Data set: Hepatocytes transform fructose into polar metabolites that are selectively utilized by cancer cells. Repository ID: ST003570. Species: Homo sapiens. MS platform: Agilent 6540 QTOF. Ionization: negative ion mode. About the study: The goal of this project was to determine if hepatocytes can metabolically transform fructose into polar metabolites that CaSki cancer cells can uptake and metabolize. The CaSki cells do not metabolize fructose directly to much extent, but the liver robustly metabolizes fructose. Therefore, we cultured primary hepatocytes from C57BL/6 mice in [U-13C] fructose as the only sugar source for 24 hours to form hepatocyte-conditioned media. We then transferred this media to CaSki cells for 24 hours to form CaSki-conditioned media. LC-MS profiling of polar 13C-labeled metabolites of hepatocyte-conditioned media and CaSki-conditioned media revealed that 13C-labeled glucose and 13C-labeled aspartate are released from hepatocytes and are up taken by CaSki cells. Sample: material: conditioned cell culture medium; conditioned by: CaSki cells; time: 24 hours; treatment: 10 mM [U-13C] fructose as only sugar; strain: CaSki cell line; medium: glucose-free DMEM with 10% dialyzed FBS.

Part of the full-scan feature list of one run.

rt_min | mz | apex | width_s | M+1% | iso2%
4.54 | 171.849 | 6.9e2 | 18 | - | -
4.54 | 156.004 | 6.0e2 | 23 | - | -
4.56 | 169.853 | 1.8e3 | 25 | - | -
4.56 | 231.045 | 1.1e3 | 12 | - | -
4.56 | 544.976 | 1.1e3 | 17 | - | -
4.56 | 260.136 | 7.1e2 | 5 | - | -
4.56 | 240.999 | 6.6e2 | 7 | - | -
4.56 | 794.962 | 5.7e2 | 15 | - | -
4.58 | 226.081 | 1.2e3 | 31 | - | -
4.58 | 266.746 | 1.0e3 | 20 | - | -
4.58 | 203.872 | 8.2e2 | 21 | - | -
4.58 | 216.919 | 7.9e2 | 14 | - | -
4.58 | 115.004 | 7.4e2 | 15 | - | -
4.58 | 781.538 | 5.9e2 | 10 | - | -
4.58 | 593.960 | 5.9e2 | 13 | - | -
4.58 | 304.870 | 5.8e2 | 6 | - | -
4.59 | 152.999 | 1.6e3 | 26 | - | -
4.59 | 283.167 | 1.5e3 | 21 | - | -
4.59 | 336.821 | 1.2e3 | 30 | - | -
4.59 | 150.096 | 1.2e3 | 17 | - | -
4.59 | 57.033 | 9.0e2 | 51 | - | -
4.59 | 143.109 | 6.9e2 | 40 | - | -
4.59 | 222.022 | 6.8e2 | 7 | - | -
4.59 | 205.867 | 6.4e2 | 25 | - | -
4.61 | 238.980 | 1.6e3 | 38 | - | -
4.61 | 89.024 | 8.1e2 | 34 | - | -
4.61 | 779.542 | 6.2e2 | 16 | - | -
4.63 | 342.829 | 1.4e3 | 76 | - | -
4.63 | 268.744 | 9.6e2 | 38 | - | -
4.63 | 438.970 | 9.3e2 | 12 | - | -
4.63 | 488.969 | 8.0e2 | 25 | - | -
4.63 | 154.916 | 7.6e2 | 14 | - | -
4.63 | 238.864 | 6.9e2 | 24 | - | -
4.63 | 390.989 | 5.8e2 | 11 | - | -
4.64 | 232.067 | 1.5e3 | 14 | - | -
4.64 | 95.063 | 8.0e2 | 17 | - | -
4.64 | 149.003 | 6.9e2 | 19 | - | -
4.64 | 118.002 | 6.3e2 | 18 | - | -
4.66 | 200.942 | 1.5e3 | 23 | - | -
4.66 | 125.065 | 1.4e3 | 16 | - | -
